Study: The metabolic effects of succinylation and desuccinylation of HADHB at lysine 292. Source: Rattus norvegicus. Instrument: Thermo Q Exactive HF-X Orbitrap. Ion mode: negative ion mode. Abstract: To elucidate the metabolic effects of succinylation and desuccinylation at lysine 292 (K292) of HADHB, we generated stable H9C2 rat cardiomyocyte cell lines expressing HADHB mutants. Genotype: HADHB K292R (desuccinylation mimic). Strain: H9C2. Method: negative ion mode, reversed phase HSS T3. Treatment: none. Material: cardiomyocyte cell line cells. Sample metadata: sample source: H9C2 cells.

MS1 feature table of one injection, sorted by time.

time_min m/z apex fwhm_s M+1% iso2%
0.28 84.0081 8.5e5 26 - -
0.46 95.0240 1.2e6 33 - -
0.50 83.0241 6.2e6 20 - -
0.50 107.0241 5.7e5 14 - -
0.53 88.0393 4.8e6 8 5 -
0.58 201.0242 3.6e6 4 - -
0.59 184.8854 8.3e5 4 - -
0.59 146.9651 8.3e5 4 - -
0.59 186.8825 5.3e5 4 - -
0.60 178.9721 5.2e6 3 - -
0.60 314.9786 3.2e6 4 - -
0.61 478.9851 4.5e6 3 - -
0.61 171.0268 3.7e6 5 - -
0.61 444.9827 2.7e6 4 - -
0.61 396.9820 2.5e6 4 - -
0.61 157.0112 1.6e6 4 - -
0.61 143.9902 1.5e6 4 - -
0.61 198.9746 1.2e6 4 - -
0.61 417.0371 1.1e6 4 - -
0.63 362.9805 3.1e6 4 - -
0.63 526.9886 2.1e6 4 - -
0.63 608.9927 1.9e6 3 - -
0.63 690.9945 1.8e6 4 - -
0.63 772.9974 1.3e6 4 - -
0.64 291.0070 3.0e6 4 - -
0.64 619.0209 1.8e6 3 - -
0.65 127.0004 6.6e6 4 - -
0.65 838.0470 6.4e6 3 - -
0.65 813.0189 4.6e6 3 - -
0.65 756.0386 3.7e6 3 - -
0.65 373.0091 3.5e6 3 - -
0.65 895.0171 3.3e6 3 - -
0.65 838.5400 3.0e6 2 - -
0.65 127.9956 2.9e6 4 - -
0.65 79.4484 2.6e6 3 - -
0.65 96.7552 2.4e6 4 - -
0.65 76.2548 2.3e6 4 - -
0.65 238.9938 2.0e6 5 - -
0.65 920.5445 2.0e6 3 - -
0.65 209.0033 1.8e6 4 - -
0.65 76.2572 1.8e6 4 - -
0.65 155.0317 1.8e6 4 - -
0.65 455.0132 1.7e6 3 - -
0.65 117.2558 1.5e6 4 - -
0.65 158.9379 1.5e6 4 - -
0.65 88.5602 1.4e6 3 - -
0.65 137.7568 1.1e6 3 - -
0.65 82.0024 8.1e5 4 - -
0.68 404.9984 4.2e6 2 - -
0.70 132.9454 6.5e6 3 - -
0.70 195.0504 2.8e6 3 - -
0.71 408.7419 6.0e6 3 - -
0.71 296.8219 4.4e6 2 - -
0.71 189.9882 2.6e6 10 - -
0.73 516.6444 4.5e6 14 - -
0.73 370.7492 3.0e6 13 - -
0.73 406.7310 2.6e6 5 - -
0.73 455.6874 2.2e6 13 - -
0.74 485.6668 5.3e6 7 - -
0.74 428.7054 4.0e6 13 - -
0.74 494.6523 3.2e6 8 - -
0.74 487.6645 3.0e6 12 - -
0.74 790.4287 3.0e6 5 - -
0.74 639.5484 1.8e6 13 - -
0.74 564.6252 1.7e6 5 - -
0.74 435.6929 1.6e6 9 - -
0.75 516.6047 6.1e6 5 - -
0.75 812.3938 6.1e6 4 - -
0.75 520.6048 5.9e6 5 - -
0.75 166.8596 5.3e6 13 - -
0.75 573.6035 4.8e6 7 51 -
0.75 404.6846 4.3e6 7 - -
0.75 622.5410 3.8e6 7 - -
0.75 636.5207 3.6e6 5 - -
0.75 546.6244 3.5e6 13 - -
0.75 522.5999 3.4e6 3 - -
0.75 464.6409 3.4e6 4 - -
0.75 473.6511 3.1e6 3 - -
0.75 511.6180 3.0e6 4 - -
0.75 495.6521 2.9e6 13 - -
0.75 626.5371 2.8e6 6 - -
0.75 568.5779 2.8e6 7 - -
0.75 510.6194 2.7e6 4 - -
0.75 286.8189 2.6e6 12 - -
0.75 355.0042 2.2e6 5 - -
0.75 757.4654 2.1e6 10 - -
0.75 400.7218 1.6e6 14 - -
0.76 810.3965 6.9e6 4 - -
0.76 506.6235 6.6e6 7 - -
0.76 462.6424 6.4e6 7 - -
0.76 580.5552 6.2e6 5 - -
0.76 332.7497 6.1e6 7 - -
0.76 346.7286 5.9e6 4 - -
0.76 798.4209 5.8e6 6 - -
0.76 228.8123 5.8e6 7 - -
0.76 566.5824 5.6e6 6 - -
0.76 274.7924 5.6e6 7 - -
0.76 498.6394 5.2e6 7 - -
0.76 427.7063 4.2e6 7 - -
0.76 404.7323 4.2e6 6 - -
